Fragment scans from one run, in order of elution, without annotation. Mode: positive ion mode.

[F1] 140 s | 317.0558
Peak m/z, height
122.1132, 90
172.1855, 22
185.1714, 24
188.2351, 47
199.2339, 15
201.1324, 117
211.1480, 14
211.9868, 15
227.1852, 22
241.2380, 36
245.2194, 23
255.1873, 24
256.1461, 171
257.0563, 83
258.2668, 15
259.2719, 18
266.1768, 24
267.2190, 23
270.1526, 37
271.0265, 686
272.1394, 27
273.2042, 41
274.2928, 20
275.0887, 14
281.0861, 63
282.1334, 52
284.1902, 22
285.1920, 43
285.9000, 29
288.1786, 173
289.0568, 348
298.1397, 370
299.1019, 999
300.1618, 91
301.1676, 184
302.1443, 39

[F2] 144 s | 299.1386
Peak m/z, height
91.1123, 57
97.0762, 135
111.0980, 107
125.1053, 56
134.1581, 88
135.0148, 75
143.1718, 166
167.0898, 72
171.1067, 77
179.2097, 93
183.2090, 72
185.1509, 96
186.2084, 116
195.1393, 106
199.0484, 549
203.1879, 110
215.0927, 71
223.9333, 75
225.2550, 91
226.0702, 74
239.1897, 319
242.0839, 115
243.3031, 71
253.1476, 290
254.2513, 282
255.1039, 404
257.2150, 78
260.7289, 97
263.2629, 211
267.2248, 344
271.1421, 360
272.0053, 59
281.2188, 999
282.1067, 297
283.1031, 67
285.2018, 83

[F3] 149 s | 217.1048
Peak m/z, height
111.0254, 125
129.0886, 85
155.0607, 903
158.0538, 17
173.0872, 884
175.1044, 13
176.0333, 53
199.0842, 999

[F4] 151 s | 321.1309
Peak m/z, height
89.0823, 24
109.1163, 13
127.1026, 13
129.0739, 14
157.0766, 16
171.1888, 11
173.1257, 11
175.0622, 27
187.1376, 32
191.0255, 28
195.1656, 168
207.1833, 38
209.9177, 21
215.2216, 49
222.8870, 10
233.0463, 180
234.0850, 14
239.0147, 115
246.9939, 20
249.2971, 19
257.1465, 29
261.0824, 75
262.9895, 30
271.2469, 16
274.1741, 15
275.0588, 80
277.1257, 999
278.0668, 20
279.0735, 19
288.3384, 42
289.1977, 61
291.1647, 17
293.3020, 19
302.2833, 76
303.1440, 283
304.1519, 27

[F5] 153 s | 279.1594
Peak m/z, height
104.9922, 35
128.9534, 420
130.0856, 30
144.0026, 12
149.0233, 999
177.1756, 12
191.1039, 23
198.8892, 12

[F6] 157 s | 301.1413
Peak m/z, height
88.1196, 19
143.0287, 18
153.1275, 16
154.1180, 17
169.0260, 15
188.9904, 27
199.1302, 51
203.0668, 76
213.1080, 38
217.0024, 39
219.0707, 158
227.2460, 16
233.2181, 24
241.2248, 105
242.9291, 46
244.9997, 158
249.1598, 16
255.0795, 293
257.1126, 382
258.2784, 43
259.1077, 72
265.1999, 66
268.2676, 37
269.1253, 999
273.2048, 45
283.0073, 435
284.1271, 207

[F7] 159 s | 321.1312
Peak m/z, height
133.1598, 44
136.0663, 27
157.0930, 49
161.0149, 25
171.1524, 46
177.2127, 21
185.0106, 30
187.1003, 303
191.1357, 38
193.0300, 36
195.1606, 118
198.8772, 41
200.1664, 22
209.0440, 85
212.9766, 33
219.0872, 36
223.0884, 67
230.9457, 26
233.1107, 340
235.0242, 25
239.0118, 590
250.1254, 31
257.0936, 58
260.2015, 53
261.1224, 200
262.0630, 33
263.1026, 36
275.0944, 161
276.1862, 25
277.1399, 999
288.2250, 38
289.1708, 129
302.3095, 56
303.2037, 288
303.9868, 66
307.1291, 35

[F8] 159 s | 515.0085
Peak m/z, height
104.9920, 342
186.9953, 999
268.9984, 486

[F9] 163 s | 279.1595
Peak m/z, height
103.0387, 17
104.9921, 17
128.9534, 67
129.0550, 14
133.0643, 12
136.8828, 12
137.1308, 11
146.0637, 37
149.0233, 999
151.0332, 11
156.9488, 32
171.2218, 10
172.9884, 10
184.1261, 11
191.1035, 21
196.9397, 12
205.0891, 13
221.1138, 12
261.2187, 13

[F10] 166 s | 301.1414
Peak m/z, height
101.0947, 24
139.1612, 15
165.0336, 15
171.0426, 27
172.9393, 17
177.1099, 23
183.0574, 47
203.1419, 226
205.1360, 19
213.2267, 17
219.0358, 62
228.2151, 21
230.0090, 13
239.1238, 11
241.2274, 157
243.3019, 18
245.1238, 245
255.0845, 556
256.2037, 16
257.1849, 556
267.1680, 13
268.2491, 19
269.1837, 206
283.0902, 999
284.0356, 475

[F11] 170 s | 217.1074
Peak m/z, height
85.0763, 11
89.0912, 17
111.0687, 123
129.0462, 90
155.0812, 948
173.0744, 999
176.0098, 10
199.1035, 958

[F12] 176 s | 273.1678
Peak m/z, height
80.9889, 61
91.1026, 53
101.0869, 55
128.0977, 19
128.9700, 32
137.0596, 56
140.9990, 20
145.0378, 66
147.1842, 21
155.0431, 449
171.1407, 33
173.1086, 123
177.1031, 29
185.1829, 35
195.1277, 41
196.1321, 48
198.0772, 63
201.0695, 132
212.2626, 41
213.2069, 292
215.0521, 999
216.0834, 43
226.0367, 33
227.1380, 219
228.9043, 14
230.0221, 18
231.1910, 42
232.2782, 17
239.0407, 34
243.1663, 45
244.2273, 80
245.2425, 186
255.2211, 399
256.0168, 167
256.9816, 141
259.0472, 57

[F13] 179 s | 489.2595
Peak m/z, height
238.1861, 127
251.2437, 233
281.2823, 179
303.1347, 90
323.9231, 157
327.2274, 122
329.2424, 88
337.1886, 91
351.1082, 87
355.1985, 106
357.3130, 231
358.2743, 123
368.0738, 143
391.0782, 182
403.2536, 120
404.2470, 111
406.9449, 130
412.8384, 192
415.1003, 102
416.9733, 136
428.9529, 999
430.6906, 479
431.3359, 149
443.0789, 302
444.3298, 350
447.5406, 92
452.0662, 160
453.1660, 314
457.3344, 254
458.4189, 143
461.1101, 187
461.9619, 87
471.2529, 945
472.2788, 604
479.1477, 90
480.7772, 532

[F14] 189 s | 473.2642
Peak m/z, height
161.0019, 48
190.9304, 57
225.1736, 53
249.2517, 62
251.0075, 68
267.0485, 54
285.0943, 49
291.0125, 53
306.8924, 145
328.7821, 51
338.3696, 53
344.2049, 80
375.1707, 68
377.3661, 62
384.9959, 99
387.6591, 112
388.6617, 115
390.9946, 113
412.4117, 157
413.1170, 177
414.3173, 84
415.1990, 503
417.2474, 119
427.1771, 51
428.7647, 142
432.1408, 105
435.2948, 204
436.0816, 51
437.1877, 325
438.2295, 94
441.3603, 107
443.0375, 183
446.9186, 67
454.2211, 344
455.2347, 999
456.2853, 107

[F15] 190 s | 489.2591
Peak m/z, height
107.1342, 96
251.1039, 136
303.2166, 131
307.3495, 105
327.2110, 165
328.2083, 132
357.1717, 105
368.7615, 132
373.0663, 96
377.2947, 140
391.1956, 232
401.0763, 95
403.8229, 167
404.9110, 117
407.0291, 234
409.3881, 121
413.2177, 226
415.1952, 999
416.2725, 518
427.0370, 176
428.1131, 149
429.0404, 446
431.4101, 464
444.8316, 298
445.9128, 93
451.0122, 193
452.9064, 293
454.1152, 224
457.3274, 104
461.1586, 119
469.4991, 105
470.4914, 602
471.3124, 516
472.2784, 300
477.3811, 142
480.9171, 259

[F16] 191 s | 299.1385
Peak m/z, height
93.1080, 67
101.0895, 111
118.9661, 51
144.1731, 60
145.1544, 61
156.9480, 46
161.0857, 47
168.9615, 44
171.0218, 57
181.0806, 124
187.1718, 82
199.0968, 605
201.0806, 46
203.0403, 71
208.9784, 68
217.1171, 421
221.1746, 58
224.1545, 91
225.0808, 217
235.1915, 72
238.1467, 101
239.2255, 609
240.2670, 273
241.1696, 161
253.1881, 346
254.9521, 272
257.1299, 273
258.0743, 194
263.1042, 299
264.2908, 100
267.1694, 206
271.1083, 225
271.7741, 141
281.1900, 999
282.2937, 191
284.0661, 72

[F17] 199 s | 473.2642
Peak m/z, height
119.1092, 62
175.1395, 90
249.0550, 165
267.3158, 92
281.2697, 140
319.1625, 43
325.0686, 36
354.8735, 70
356.3004, 63
357.1458, 88
374.6978, 359
376.2895, 161
390.9040, 146
410.1965, 159
412.9922, 217
415.2353, 999
419.2469, 72
426.9397, 251
428.3972, 208
429.3837, 171
435.1417, 93
437.0864, 159
446.0951, 163
454.5385, 300
457.8314, 74

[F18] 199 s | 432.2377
Peak m/z, height
98.9838, 965
106.0032, 281
117.0692, 315
119.0854, 906
120.0891, 494
122.1059, 263
128.9531, 362
133.0859, 999
135.0802, 535
136.0836, 347
156.1286, 290
186.9106, 290
362.7682, 290
422.8204, 269
432.2398, 818

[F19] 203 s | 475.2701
Peak m/z, height
118.9932, 42
195.1820, 34
201.0323, 26
206.9455, 46
213.1679, 29
252.0733, 36
260.8691, 27
268.9658, 29
285.1699, 40
295.1120, 56
303.1309, 186
307.3359, 42
311.1509, 87
325.2018, 114
327.3850, 28
351.3290, 27
355.2152, 41
378.0690, 28
389.9544, 55
393.0517, 63
396.8834, 28
398.3661, 54
401.3141, 72
402.1484, 41
415.1223, 999
416.1954, 448
417.0080, 93
431.0899, 45
438.2835, 33
439.0588, 60
443.2396, 119
448.0405, 37
456.4388, 195
457.4302, 236
458.3403, 26
465.8937, 45

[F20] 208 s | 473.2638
Peak m/z, height
175.1425, 136
246.1833, 75
281.0392, 88
286.8144, 178
291.2811, 126
306.8391, 138
309.7585, 64
351.6562, 286
387.1938, 93
391.2820, 143
398.1659, 350
412.9128, 392
415.4185, 382
429.1838, 54
430.1678, 334
431.3387, 143
436.1565, 91
437.3699, 244
438.4889, 150
455.2673, 999

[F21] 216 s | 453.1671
Peak m/z, height
173.1440, 58
185.0561, 51
210.1168, 43
215.2551, 77
227.2608, 88
243.2613, 112
244.2722, 115
247.0450, 38
259.3124, 144
263.2912, 38
265.0075, 43
277.0954, 40
303.0920, 136
341.2472, 83
346.9065, 42
367.2978, 126
368.1186, 153
371.2852, 69
381.1245, 60
393.1176, 354
395.1230, 287
396.1974, 372
397.0848, 129
407.2769, 98
408.4256, 89
409.1478, 84
411.1972, 73
412.0303, 99
415.1327, 55
417.0615, 127
418.3100, 52
421.2137, 71
434.3291, 201
435.1903, 999
436.0911, 113
437.9670, 62

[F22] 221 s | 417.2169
Peak m/z, height
96.9982, 40
119.0854, 999
120.0886, 647
248.8256, 46
333.6552, 46
382.9799, 48

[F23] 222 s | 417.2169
Peak m/z, height
91.0753, 36
92.0350, 21
117.1048, 18
119.0551, 999
120.0536, 655
121.0948, 11
127.0132, 70
127.9976, 27
133.0859, 49
134.1062, 24
145.0782, 12
151.1013, 27
152.1506, 14
247.0801, 17
248.1339, 28
252.0393, 15
260.0965, 15
277.1418, 27
278.2010, 52
279.1921, 10
280.1437, 28
295.1284, 127
296.1739, 190
297.0665, 10
398.2953, 19

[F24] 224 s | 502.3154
Peak m/z, height
119.1552, 54
279.2896, 15
295.1074, 32
327.0345, 18
341.3105, 13
350.2342, 11
355.2809, 18
356.0490, 13
365.2247, 12
368.1539, 43
382.2399, 19
384.8804, 21
393.0415, 12
397.2771, 27
409.2958, 16
412.2192, 45
412.9344, 15
415.2351, 999
417.1404, 39
425.2624, 31
437.2014, 12
442.0535, 13
443.1636, 22
444.3125, 31
457.1935, 19
458.0731, 20
460.7873, 17
467.2190, 51
470.5371, 33
474.2183, 24
479.7210, 21
483.1414, 19
484.1494, 113
485.2982, 258
485.9237, 24
493.2405, 24

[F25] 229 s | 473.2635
Peak m/z, height
187.0388, 47
351.2764, 60
369.1960, 150
395.8204, 86
415.2260, 999
437.4354, 76
455.3394, 582

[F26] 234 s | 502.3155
Peak m/z, height
119.0972, 41
236.1909, 12
280.2513, 52
281.1286, 23
295.1561, 42
344.2939, 17
357.2598, 11
367.9169, 37
377.3737, 12
397.2758, 44
401.2686, 15
411.2126, 13
412.1672, 13
415.1284, 999
415.9357, 28
417.0898, 37
421.2959, 13
437.4785, 12
439.0907, 36
442.0817, 25
443.8292, 20
445.3522, 10
457.5254, 30
459.0635, 18
466.4923, 15
470.3141, 15
476.9101, 14
483.2129, 16
484.2635, 106
485.3328, 161
486.2105, 15
493.7941, 109

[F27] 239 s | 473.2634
Peak m/z, height
151.0985, 44
175.2027, 143
295.2263, 40
310.3320, 50
321.1108, 88
339.1071, 132
372.1874, 167
384.2587, 34
415.1969, 999
471.2800, 133

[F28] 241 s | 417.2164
Peak m/z, height
91.0778, 35
92.0914, 13
109.0882, 13
119.1176, 999
120.0510, 624
127.0488, 80
128.0257, 26
133.0383, 51
134.1044, 29
145.0754, 15
151.0424, 15
247.0872, 15
248.1316, 24
259.2107, 11
260.0838, 16
277.1015, 33
278.0857, 48
279.1143, 15
280.1499, 21
295.1130, 102
296.0978, 162
398.2668, 13

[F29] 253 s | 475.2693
Peak m/z, height
195.1210, 116
242.1737, 20
281.0103, 57
292.9270, 33
303.2291, 279
311.0208, 76
337.4171, 36
340.1837, 38
341.1013, 389
343.2421, 39
345.1777, 44
353.1536, 30
357.3016, 26
359.0611, 155
359.9621, 97
364.3038, 33
390.7757, 41
397.2609, 32
398.4326, 118
399.1983, 56
415.0966, 683
416.1584, 999
417.1238, 194
429.2184, 29
430.2753, 111
431.1790, 61
433.2073, 19
436.4053, 89
439.2583, 72
443.2769, 35
445.3120, 56
447.3052, 64
448.7578, 56
452.3373, 20
456.5585, 124
457.3995, 114

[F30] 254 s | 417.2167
Peak m/z, height
91.0342, 37
92.0753, 14
109.0569, 11
117.0389, 14
119.0782, 999
120.0300, 641
121.0174, 55
126.9822, 67
128.0186, 23
133.0105, 51
133.9862, 36
151.0295, 18
152.1245, 11
247.0750, 15
248.0794, 19
277.0528, 24
278.0447, 49
279.0881, 24
280.1255, 20
295.0538, 82
296.0968, 153
297.0693, 35
398.3091, 12

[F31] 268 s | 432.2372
Peak m/z, height
298.2744, 13
320.9563, 37
322.1168, 11
322.9724, 16
346.9057, 15
360.3234, 11
368.2759, 13
371.9481, 14
374.1336, 16
378.2295, 63
387.1887, 10
396.1936, 999
396.8215, 44
413.3152, 55
414.2808, 767
415.1882, 293

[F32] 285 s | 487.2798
Peak m/z, height
119.0851, 824
128.9532, 526
229.1831, 395
260.7881, 434
371.1621, 999

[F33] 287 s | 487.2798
Peak m/z, height
125.0907, 80
194.9123, 64
291.1466, 94
329.2759, 72
342.8758, 85
344.8909, 145
347.1197, 77
351.3409, 105
355.3517, 74
366.3156, 85
367.2307, 132
368.1784, 66
371.2497, 154
385.0808, 143
391.0366, 67
394.3141, 81
400.4090, 173
401.9296, 288
405.0371, 189
411.0540, 94
424.0268, 225
426.8108, 609
428.3599, 208
429.1106, 465
442.2939, 303
444.1277, 113
447.0050, 181
447.8353, 81
451.3203, 125
457.8776, 64
460.3076, 82
468.4637, 679
469.3584, 999
470.3874, 181
477.9081, 181
479.0766, 143

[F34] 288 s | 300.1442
Peak m/z, height
97.0966, 52
109.1346, 23
114.0706, 26
119.0875, 44
152.0722, 32
154.9962, 15
156.0562, 43
161.1617, 24
168.1086, 19
188.1959, 22
193.2119, 20
200.1507, 13
208.1154, 30
215.0076, 57
224.2085, 22
226.1377, 14
233.1789, 43
237.2571, 22
239.0019, 15
240.1867, 104
240.9628, 60
242.1346, 108
243.1705, 127
244.1478, 999
253.1558, 17
254.1940, 85
257.0963, 13
258.1558, 49
259.0824, 61
261.9983, 42
265.0645, 96
271.2151, 31
272.2664, 140
282.2580, 532
283.1809, 491
290.7483, 27

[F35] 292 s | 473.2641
Peak m/z, height
189.1157, 49
221.2173, 69
231.2650, 54
237.0146, 47
251.2228, 115
253.0871, 65
257.2647, 51
261.0327, 66
294.2527, 108
323.1966, 50
329.1594, 100
339.3868, 153
343.2176, 60
351.2646, 58
353.1029, 70
357.2101, 222
359.1234, 75
371.2317, 119
387.2221, 83
390.9980, 156
399.1822, 70
403.9459, 62
409.7067, 62
412.1427, 172
412.9916, 354
415.0743, 575
427.1806, 197
428.2254, 168
429.0436, 98
431.3759, 186
432.2884, 75
437.1494, 420
441.1958, 85
446.3033, 136
455.2879, 999
456.1880, 321

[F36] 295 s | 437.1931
Peak m/z, height
140.0703, 43
151.1440, 61
210.1586, 306
228.2892, 201
238.9933, 37
255.1896, 42
261.1836, 60
265.2954, 51
269.2742, 36
277.2788, 45
303.2207, 726
321.1465, 75
322.7324, 48
325.0468, 116
329.3616, 36
335.0161, 47
352.8230, 47
357.4149, 37
361.0538, 47
365.2201, 56
371.8757, 53
377.0344, 326
378.0905, 140
379.1328, 184
385.4654, 40
392.9755, 105
395.0717, 76
396.3468, 81
399.0605, 68
401.1274, 124
402.3304, 81
418.3840, 159
419.3264, 999
420.4483, 246
428.2830, 109
428.9041, 75

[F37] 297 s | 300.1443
Peak m/z, height
132.1719, 10
177.1915, 15
187.1666, 26
199.9496, 32
215.1324, 12
216.9370, 25
219.0450, 14
220.1229, 12
223.1212, 18
224.2798, 11
227.2644, 16
239.2251, 30
240.0590, 97
241.0706, 12
241.8518, 24
244.0379, 999
256.2584, 31
256.9938, 25
258.1223, 46
264.0475, 21
265.0850, 25
268.2472, 11
270.3030, 44
272.3040, 17
282.2092, 314
283.2001, 233
300.1458, 279

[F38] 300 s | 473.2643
Peak m/z, height
119.1128, 64
213.1758, 65
214.0828, 68
228.8474, 83
239.1296, 57
251.1753, 56
306.9410, 113
321.0490, 105
325.1985, 55
329.3360, 54
330.1781, 67
353.3052, 108
357.1708, 227
359.0626, 93
369.3259, 65
370.2939, 124
380.8351, 54
385.1745, 59
391.0417, 155
399.3967, 66
409.2303, 59
410.9800, 123
413.3892, 148
414.7665, 437
415.4441, 151
417.4165, 71
427.0026, 79
429.1815, 156
432.1338, 173
432.9202, 77
437.2343, 543
443.3696, 75
445.4060, 91
454.4533, 512
455.2890, 999
456.3405, 222

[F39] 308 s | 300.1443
Peak m/z, height
98.9832, 13
123.1627, 18
135.9083, 12
150.1306, 18
168.1000, 42
171.2221, 30
177.0926, 21
181.2317, 16
186.1650, 47
187.0181, 26
198.9819, 82
213.1040, 15
239.1201, 33
240.0401, 65
241.1098, 73
242.1448, 15
244.0601, 999
253.2103, 11
253.9276, 23
255.1910, 30
257.1335, 18
268.2052, 35
271.2141, 12
272.1252, 32
282.1897, 567
283.1493, 338

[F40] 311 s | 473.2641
Peak m/z, height
97.0807, 65
254.8349, 62
257.7880, 62
268.0509, 111
300.9016, 66
312.9129, 150
315.2860, 104
333.1850, 69
336.4028, 82
343.3116, 186
353.0327, 135
357.2288, 248
371.0349, 86
377.2714, 66
389.0559, 65
390.9713, 106
398.7915, 63
409.2765, 90
413.4655, 317
415.1300, 534
417.3191, 92
427.3658, 131
428.4078, 139
429.0817, 120
431.0207, 122
431.9752, 82
436.5320, 119
437.3516, 311
443.7582, 94
445.2636, 116
448.6658, 108
454.7200, 440
455.4524, 999
456.4628, 184
464.2229, 239
464.9205, 114

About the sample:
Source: Homo sapiens
Study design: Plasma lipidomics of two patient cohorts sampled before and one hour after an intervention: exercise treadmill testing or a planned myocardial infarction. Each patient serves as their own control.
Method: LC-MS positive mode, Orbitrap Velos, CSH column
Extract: modified Folch chloroform/methanol
Material: plasma
Data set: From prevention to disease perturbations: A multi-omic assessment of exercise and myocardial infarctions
